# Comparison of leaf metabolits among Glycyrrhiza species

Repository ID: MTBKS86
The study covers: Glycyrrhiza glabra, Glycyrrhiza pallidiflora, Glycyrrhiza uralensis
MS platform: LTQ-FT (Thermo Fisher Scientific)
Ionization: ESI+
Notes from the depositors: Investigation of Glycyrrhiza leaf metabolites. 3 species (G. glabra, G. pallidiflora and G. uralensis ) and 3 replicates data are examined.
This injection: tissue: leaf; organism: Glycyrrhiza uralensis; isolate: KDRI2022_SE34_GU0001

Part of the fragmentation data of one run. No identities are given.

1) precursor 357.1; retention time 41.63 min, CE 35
#Ion m/z;Height %
163.0;17
165.0;8
221.1;6
301.1;100

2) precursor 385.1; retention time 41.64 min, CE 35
#Ion m/z;Height %
153.0;12
187.1;7
189.1;6
195.1;14
217.0;16
227.2;4
259.1;11
283.1;10
311.1;51
317.1;85
325.2;17
329.1;100
335.1;13
353.2;60
367.2;5

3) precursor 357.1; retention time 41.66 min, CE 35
#Ion m/z;Height %
163.1;17
165.0;8
221.2;6
301.1;100

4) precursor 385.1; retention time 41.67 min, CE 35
#Ion m/z;Height %
153.1;13
187.1;6
189.2;6
195.1;13
217.1;14
259.1;13
283.1;9
311.1;50
317.1;82
325.2;16
329.2;100
335.1;13
353.2;66
367.1;5

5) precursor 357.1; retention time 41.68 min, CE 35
#Ion m/z;Height %
163.1;17
165.1;9
221.2;6
301.1;100

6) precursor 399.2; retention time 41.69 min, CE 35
#Ion m/z;Height %
191.1;8
203.2;5
205.2;5
271.2;12
313.3;20
325.2;62
327.1;81
331.2;32
343.1;100
381.3;58

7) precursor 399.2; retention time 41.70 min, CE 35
#Ion m/z;Height %
191.1;7
205.2;5
271.1;11
313.3;18
325.2;55
327.2;72
331.1;27
343.1;100
381.2;51

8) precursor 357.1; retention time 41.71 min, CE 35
#Ion m/z;Height %
163.0;18
165.1;8
221.2;8
301.1;100
339.2;5

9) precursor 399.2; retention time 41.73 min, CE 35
#Ion m/z;Height %
191.1;6
203.2;5
205.1;4
271.2;11
313.2;14
325.2;50
327.2;71
331.2;25
343.2;100
381.2;47

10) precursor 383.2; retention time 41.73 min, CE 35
#Ion m/z;Height %
257.2;6
259.1;40
271.2;21
313.2;4
315.2;13
327.1;100

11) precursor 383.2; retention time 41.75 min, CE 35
#Ion m/z;Height %
257.1;6
259.1;40
271.1;21
315.1;12
327.2;100

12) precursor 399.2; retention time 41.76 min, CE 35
#Ion m/z;Height %
191.1;6
205.2;4
271.1;9
313.1;12
325.2;46
327.1;62
331.2;23
343.2;100
381.2;44

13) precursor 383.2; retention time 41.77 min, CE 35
#Ion m/z;Height %
257.2;6
259.1;41
271.1;19
315.1;12
327.1;100

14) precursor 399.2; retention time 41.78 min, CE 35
#Ion m/z;Height %
191.2;5
205.1;4
271.1;8
313.3;11
325.2;44
327.2;57
331.2;21
343.2;100
381.3;43

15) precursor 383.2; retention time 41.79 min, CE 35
#Ion m/z;Height %
257.2;6
259.2;41
271.2;19
315.2;13
327.2;100

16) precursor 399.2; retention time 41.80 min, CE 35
#Ion m/z;Height %
191.2;5
271.1;8
313.2;11
325.2;46
327.1;51
331.2;19
343.2;100
381.3;42

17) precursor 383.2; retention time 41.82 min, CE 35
#Ion m/z;Height %
257.2;6
259.1;40
271.1;19
315.1;13
327.1;100

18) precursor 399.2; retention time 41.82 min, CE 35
#Ion m/z;Height %
271.2;6
313.2;8
325.2;43
327.2;50
331.2;16
343.1;100
381.3;52

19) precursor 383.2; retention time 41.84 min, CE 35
#Ion m/z;Height %
257.2;7
259.1;39
271.1;20
315.2;12
327.2;100

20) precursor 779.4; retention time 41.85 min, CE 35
#Ion m/z;Height %
453.3;9
469.2;100
551.3;68
667.4;5
681.4;18

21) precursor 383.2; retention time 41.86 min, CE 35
#Ion m/z;Height %
257.1;7
259.1;42
271.2;21
315.1;13
327.2;100

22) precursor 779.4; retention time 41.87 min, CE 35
#Ion m/z;Height %
453.3;8
469.3;100
551.3;65
667.4;5
681.4;17

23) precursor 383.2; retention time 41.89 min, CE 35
#Ion m/z;Height %
257.1;5
259.1;37
271.1;23
315.1;12
327.2;100

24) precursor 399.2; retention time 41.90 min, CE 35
#Ion m/z;Height %
325.2;21
327.1;57
331.2;5
343.1;44
381.2;100

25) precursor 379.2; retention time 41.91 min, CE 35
#Ion m/z;Height %
201.1;5
213.1;6
256.2;30
257.2;23
310.2;5
311.0;16
323.2;100
324.2;5
337.2;4
351.2;4

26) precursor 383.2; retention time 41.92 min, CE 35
#Ion m/z;Height %
257.1;5
259.1;38
271.1;22
315.2;16
327.1;100

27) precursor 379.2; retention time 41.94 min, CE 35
#Ion m/z;Height %
201.1;5
213.1;6
256.2;30
257.2;25
310.3;6
311.1;13
323.2;100
324.3;4
351.2;4

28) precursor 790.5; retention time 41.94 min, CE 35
#Ion m/z;Height %
267.2;37
285.1;32
349.3;23
421.3;62
435.3;25
439.4;100
447.3;23
453.3;34
465.3;55
541.5;51
557.4;29
559.4;86
565.4;31
575.4;30
628.4;49
639.3;36
693.3;22
720.2;30
721.3;32
771.4;30
772.4;75
773.4;27

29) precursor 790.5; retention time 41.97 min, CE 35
#Ion m/z;Height %
267.2;28
285.3;22
349.2;22
421.4;40
435.3;28
439.3;100
447.3;22
453.3;33
461.4;18
465.3;55
477.4;25
495.2;26
541.4;52
557.4;22
559.3;65
565.3;29
575.4;25
583.4;24
628.5;37
737.4;22
771.4;23
772.4;45

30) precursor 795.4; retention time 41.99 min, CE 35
#Ion m/z;Height %
373.2;4
385.3;7
469.3;15
477.3;5
485.3;5
513.3;5
528.3;5
541.2;25
551.3;5
567.3;6
569.4;6
583.3;5
611.3;6
612.4;6
623.3;7
625.4;12
641.3;13
667.3;46
693.4;11
709.4;100
735.4;5
777.4;32

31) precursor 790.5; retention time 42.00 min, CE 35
#Ion m/z;Height %
267.2;21
285.2;34
421.3;47
435.3;25
439.4;100
447.4;28
453.3;32
461.4;19
465.3;37
477.4;35
495.2;19
541.4;44
557.4;31
559.3;65
565.3;28
575.4;29
583.3;16
628.4;39
639.2;16
721.4;17
771.3;19
772.3;45

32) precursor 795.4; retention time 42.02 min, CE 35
#Ion m/z;Height %
373.2;5
385.3;7
469.3;18
485.3;6
513.3;5
541.3;18
551.3;5
567.4;5
569.4;5
583.4;5
611.3;6
612.4;5
623.3;5
625.4;11
637.4;4
641.4;13
667.3;55
693.4;12
709.4;100
749.5;5
777.4;33
778.5;5

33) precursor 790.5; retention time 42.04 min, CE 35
#Ion m/z;Height %
255.1;19
267.2;42
285.2;31
421.4;56
439.3;100
447.3;41
453.4;32
459.3;26
465.3;59
541.4;50
557.3;29
559.4;48
565.4;17
575.2;36
576.8;18
583.4;22
628.4;33
639.4;19
721.2;23
737.1;20
771.2;18
772.3;36

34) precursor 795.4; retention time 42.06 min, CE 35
#Ion m/z;Height %
373.1;5
385.2;4
469.2;20
485.3;5
513.3;4
541.2;18
551.3;5
567.3;5
569.4;5
583.4;6
611.4;8
612.4;5
623.5;5
625.3;10
637.4;5
641.4;11
667.4;72
693.4;10
709.3;100
735.5;5
777.4;38
778.5;4

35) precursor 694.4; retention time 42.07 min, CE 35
#Ion m/z;Height %
335.4;14
353.3;23
465.2;41
466.2;88
467.3;72
469.3;83
470.3;100
471.5;20
483.5;18
497.1;14
532.4;24
533.2;12
582.2;19
605.0;15
623.4;13
638.2;49
639.2;22
650.4;17
651.4;26
667.4;13
676.6;26
677.4;16

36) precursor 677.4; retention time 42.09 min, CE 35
#Ion m/z;Height %
313.1;16
325.0;14
335.3;15
368.5;12
393.2;24
405.5;13
453.3;20
465.3;35
467.3;15
475.1;15
489.4;11
515.5;15
540.3;11
555.5;13
605.4;12
608.4;15
621.2;100
622.3;11
635.4;16
649.3;14
659.2;97
677.3;19

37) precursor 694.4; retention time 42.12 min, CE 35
#Ion m/z;Height %
243.4;33
353.2;28
385.2;15
451.4;24
453.4;31
454.3;25
455.0;14
465.4;23
466.4;61
467.3;80
469.3;100
470.3;61
471.2;16
481.2;20
482.3;26
497.3;35
533.3;21
637.5;33
638.3;64
658.6;17
659.3;18
676.7;84

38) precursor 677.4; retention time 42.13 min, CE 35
#Ion m/z;Height %
273.4;21
285.4;10
387.4;10
415.3;13
451.3;30
453.3;29
465.4;100
467.4;12
473.4;14
499.6;12
515.6;30
533.3;23
541.3;20
549.4;11
552.1;19
603.5;23
604.4;15
608.2;18
619.5;13
621.2;90
649.4;11
659.3;78

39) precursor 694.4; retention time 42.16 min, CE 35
#Ion m/z;Height %
294.2;14
435.8;12
452.1;15
453.4;36
465.4;68
467.4;45
468.6;12
469.3;49
470.4;80
481.2;19
482.3;19
532.3;14
552.5;23
555.1;13
582.2;32
636.7;19
638.3;100
639.3;16
667.3;14
675.8;15
676.4;34
677.5;29

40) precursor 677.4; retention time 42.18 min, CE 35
#Ion m/z;Height %
321.1;19
441.5;23
451.3;67
453.2;58
465.3;40
467.0;13
481.4;23
485.1;12
504.3;22
533.6;26
541.3;22
557.4;18
565.0;16
607.4;15
609.3;23
615.5;13
621.3;100
633.3;17
635.1;17
649.3;24
650.4;14
659.4;88

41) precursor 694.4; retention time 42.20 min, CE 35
#Ion m/z;Height %
379.7;6
384.2;6
454.2;11
465.4;13
466.4;6
467.4;10
469.3;21
470.3;17
471.3;8
481.3;11
482.3;11
551.2;6
552.4;8
582.2;18
596.2;5
637.2;15
638.3;100
648.3;10
650.2;6
666.5;7
676.4;11
677.5;9

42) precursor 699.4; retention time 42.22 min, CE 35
#Ion m/z;Height %
365.2;5
537.3;100
538.3;9

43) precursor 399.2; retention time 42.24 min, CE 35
#Ion m/z;Height %
275.1;13
325.2;15
327.2;6
343.2;100
353.3;12
381.2;61

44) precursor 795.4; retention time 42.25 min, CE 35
#Ion m/z;Height %
385.3;4
469.3;11
477.4;4
485.2;6
541.3;37
551.3;9
567.4;5
623.4;9
625.4;22
637.3;6
651.4;5
667.3;100
679.3;5
681.4;6
693.4;17
709.4;36
711.5;4
735.4;7
749.5;7
777.4;43
778.4;7

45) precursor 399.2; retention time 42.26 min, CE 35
#Ion m/z;Height %
275.1;10
325.3;14
343.1;100
353.3;8
381.2;65

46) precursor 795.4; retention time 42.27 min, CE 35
#Ion m/z;Height %
469.2;12
485.2;5
541.2;33
551.3;8
623.5;7
625.4;18
637.4;6
667.4;100
681.3;6
693.4;14
709.5;34
711.5;4
733.4;5
735.4;5
749.5;7
777.4;41
778.4;6

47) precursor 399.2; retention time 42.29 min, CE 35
#Ion m/z;Height %
275.1;10
325.2;14
343.2;100
353.2;8
381.2;69

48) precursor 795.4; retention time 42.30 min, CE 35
#Ion m/z;Height %
385.3;5
469.3;14
477.3;5
485.2;7
541.3;30
551.3;9
623.3;6
625.3;20
637.4;5
667.4;100
679.4;5
681.4;6
693.4;15
709.3;39
711.5;4
735.4;5
737.5;4
749.4;8
777.4;43
778.5;6

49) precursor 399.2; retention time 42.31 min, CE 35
#Ion m/z;Height %
275.1;11
325.2;17
343.2;100
353.3;9
381.2;67

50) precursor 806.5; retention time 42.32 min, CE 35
#Ion m/z;Height %
283.3;32
291.2;25
301.2;52
349.1;41
383.3;38
437.2;23
455.4;61
481.4;29
495.3;20
511.2;19
575.3;86
591.4;29
592.4;25
593.3;22
644.4;100
674.3;21
737.3;20
749.6;19
754.4;25
770.1;20
787.3;48
788.4;79

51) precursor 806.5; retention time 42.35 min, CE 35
#Ion m/z;Height %
283.3;20
291.2;19
301.2;54
349.3;31
383.3;46
397.3;18
409.3;20
455.3;49
469.3;43
481.2;42
495.2;21
511.2;29
557.3;25
575.4;70
592.3;20
593.3;41
644.4;100
737.2;21
750.2;21
754.3;23
787.2;44
788.3;78

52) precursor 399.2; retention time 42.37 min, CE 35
#Ion m/z;Height %
203.1;5
275.1;15
325.2;34
343.1;100
353.2;15
381.2;87

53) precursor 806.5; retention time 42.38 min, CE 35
#Ion m/z;Height %
243.3;29
267.2;40
283.3;36
291.3;34
301.3;95
349.1;52
383.2;37
397.5;32
409.4;48
455.3;73
469.2;58
481.3;45
511.4;33
557.3;67
575.3;100
591.2;50
593.3;70
644.3;75
737.1;38
754.5;36
787.5;44
788.3;89

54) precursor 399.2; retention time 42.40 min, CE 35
#Ion m/z;Height %
203.2;8
275.1;24
287.2;4
313.1;5
325.2;51
343.1;96
353.3;20
381.2;100

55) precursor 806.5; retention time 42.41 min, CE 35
#Ion m/z;Height %
267.1;25
283.1;27
301.2;82
349.2;41
397.3;25
437.3;23
455.4;59
469.4;48
481.3;43
503.3;23
511.2;27
512.4;31
557.3;27
575.3;79
591.4;32
593.4;30
644.5;40
737.3;33
749.2;24
750.3;41
787.3;55
788.3;100

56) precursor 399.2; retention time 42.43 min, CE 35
#Ion m/z;Height %
195.0;6
203.2;8
205.2;4
221.2;5
275.2;27
287.1;4
313.3;5
325.2;48
329.2;4
343.2;93
353.3;24
381.2;100

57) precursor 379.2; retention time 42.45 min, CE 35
#Ion m/z;Height %
203.1;5
311.0;8
323.1;100

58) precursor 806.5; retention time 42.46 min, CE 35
#Ion m/z;Height %
267.2;29
273.2;20
275.2;22
283.2;20
301.3;64
349.2;34
455.3;32
469.2;22
477.3;26
481.3;37
495.2;33
503.3;21
511.4;54
557.4;20
575.4;50
644.4;44
731.9;25
737.2;33
749.6;23
750.4;38
787.5;54
788.4;100

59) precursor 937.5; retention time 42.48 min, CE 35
#Ion m/z;Height %
405.4;24
423.3;81
441.4;16
481.3;9
535.3;10
566.9;34
581.3;35
585.0;19
599.3;10
627.3;28
643.3;64
697.4;100
713.4;33
723.4;7
724.5;10
725.2;38
742.8;11
743.4;5
775.4;24
839.4;6
867.4;6
919.5;17

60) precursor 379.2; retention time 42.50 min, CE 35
#Ion m/z;Height %
189.2;4
203.1;9
311.0;7
323.2;100

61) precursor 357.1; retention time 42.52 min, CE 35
#Ion m/z;Height %
179.0;100
231.2;5
283.1;10
301.1;19
339.2;6

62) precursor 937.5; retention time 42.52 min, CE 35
#Ion m/z;Height %
405.4;19
423.4;100
441.2;15
481.4;15
535.4;9
567.2;29
581.3;36
584.8;20
599.3;11
627.3;19
643.3;97
697.4;98
713.4;21
723.5;7
725.2;32
742.9;17
757.3;7
775.5;26
867.5;8
869.5;8
918.7;9
919.5;16

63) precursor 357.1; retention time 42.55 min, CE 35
#Ion m/z;Height %
179.0;100
231.2;5
283.1;9
301.1;13
339.1;5
